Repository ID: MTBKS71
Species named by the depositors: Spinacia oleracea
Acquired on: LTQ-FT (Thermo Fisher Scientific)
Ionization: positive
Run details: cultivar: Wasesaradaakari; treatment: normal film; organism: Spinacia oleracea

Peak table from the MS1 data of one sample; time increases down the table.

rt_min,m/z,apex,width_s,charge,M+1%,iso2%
36.31,612.210,1.3e4,16,-,-,-
36.31,368.584,1.2e4,30,-,-,-
36.31,1026.486,1.1e4,12,1,53,-
36.31,425.298,1.1e4,10,-,-,-
36.31,1161.655,8.5e3,8,-,-,-
36.35,225.796,3.2e4,8,3,29,-
36.35,1148.603,2.8e4,10,2,80,-
36.35,789.813,2.6e4,10,-,-,-
36.35,715.332,2.1e4,12,-,-,-
36.35,1485.769,2.0e4,10,1,83,-
36.35,338.693,1.7e4,12,-,-,-
36.35,614.317,1.7e4,14,-,-,-
36.35,394.916,1.7e4,14,-,-,-
36.35,1133.746,1.6e4,26,1,35,-
36.35,747.430,1.5e4,10,-,-,-
36.35,368.590,1.4e4,6,-,-,-
36.35,704.336,1.3e4,8,-,-,-
36.35,610.213,1.1e4,20,-,-,-
36.35,843.456,1.1e4,12,-,-,-
36.35,1054.404,1.0e4,8,-,-,-
36.35,766.070,8.9e3,10,-,-,-
36.38,552.877,2.7e4,20,-,-,-
36.38,552.886,1.9e4,10,-,-,-
36.38,1458.152,1.7e4,8,3,147,-
36.38,691.105,1.7e4,10,-,-,-
36.38,502.624,1.5e4,8,-,-,-
36.38,761.445,1.1e4,8,-,-,-
36.41,308.000,1.6e4,12,-,-,-
36.45,1232.956,8.9e3,8,-,-,-
36.45,1233.297,8.6e3,10,-,-,-
36.48,614.281,2.0e4,32,-,-,-
36.48,552.857,2.0e4,14,-,-,-
36.48,502.599,1.4e4,14,-,-,-
36.48,921.412,1.3e4,8,-,-,-
36.48,425.277,1.3e4,12,-,-,-
36.48,460.717,1.2e4,10,-,-,-
36.48,368.573,9.3e3,46,-,-,-
36.48,304.640,8.6e3,16,-,-,-
36.52,826.424,2.8e4,30,1,60,-
36.52,249.206,2.3e4,22,-,-,-
36.52,394.903,1.4e4,32,-,-,-
36.55,350.117,2.7e4,37,-,-,-
36.55,508.341,2.4e4,32,1,27,-
36.55,840.404,2.1e4,28,1,47,-
36.55,309.998,1.9e4,36,-,-,-
36.59,266.233,1.9e4,18,-,-,-
36.65,541.282,2.0e4,26,3,56,-
36.65,995.456,1.1e4,10,1,64,-
36.65,791.386,9.6e3,8,-,-,-
36.69,236.184,2.5e4,12,-,-,-
36.69,387.181,2.4e4,12,1,23,-
36.69,404.207,1.9e4,10,-,-,-
36.69,789.779,1.5e4,21,-,-,-
36.69,766.206,9.5e3,10,1,71,-
36.69,382.030,9.0e3,20,-,-,-
36.72,381.036,1.2e4,67,-,-,-
36.78,236.184,2.5e4,15,-,-,-
36.78,963.044,1.4e4,23,1,45,-
36.85,541.282,2.7e4,21,-,-,-
36.85,691.048,1.7e4,16,-,-,-
36.88,963.296,1.7e4,31,-,-,-
36.88,308.001,1.5e4,17,-,-,-
36.91,1095.567,2.7e4,8,1,62,-
36.91,325.238,1.8e4,8,-,-,-
36.91,973.575,1.2e4,8,-,-,-
36.91,1053.560,9.5e3,10,2,114,-
36.94,614.290,3.3e4,21,-,-,-
36.94,963.546,1.3e4,53,-,-,-
36.98,1163.659,3.3e4,7,1,59,-
36.98,552.862,3.0e4,21,-,-,-
36.98,789.794,2.8e4,25,-,-,-
36.98,394.904,2.4e4,11,-,-,-
36.98,502.600,2.4e4,18,-,-,-
36.98,425.281,2.4e4,19,-,-,-
36.98,225.796,2.2e4,7,3,40,-
36.98,921.418,2.2e4,16,-,-,-
36.98,460.719,2.1e4,19,-,-,-
36.98,368.576,1.6e4,18,-,-,-
36.98,345.541,1.2e4,9,-,-,-
37.01,789.805,3.3e4,15,-,-,-
37.01,394.910,3.0e4,9,-,-,-
37.01,425.287,2.9e4,9,-,-,-
37.01,502.610,2.8e4,9,-,-,-
37.01,921.434,2.6e4,15,-,-,-
37.01,368.582,2.2e4,11,-,-,-
37.01,716.335,1.6e4,13,-,-,-
37.01,345.547,1.5e4,6,-,-,-
37.01,747.429,1.5e4,13,-,-,-
37.01,1026.487,1.4e4,11,-,-,-
37.01,378.030,1.0e4,43,-,-,-
37.04,460.725,2.7e4,7,-,-,-
37.04,715.332,2.1e4,14,-,-,-
37.04,338.693,1.8e4,11,-,-,-
37.04,607.266,1.4e4,49,-,-,-
37.04,761.445,1.2e4,11,-,-,-
37.04,696.348,9.7e3,9,-,-,-
37.04,394.915,9.5e3,13,-,-,-
37.04,1354.664,8.8e3,7,-,-,-
37.06,552.884,2.8e4,10,-,-,-
37.06,789.826,2.7e4,11,-,-,-
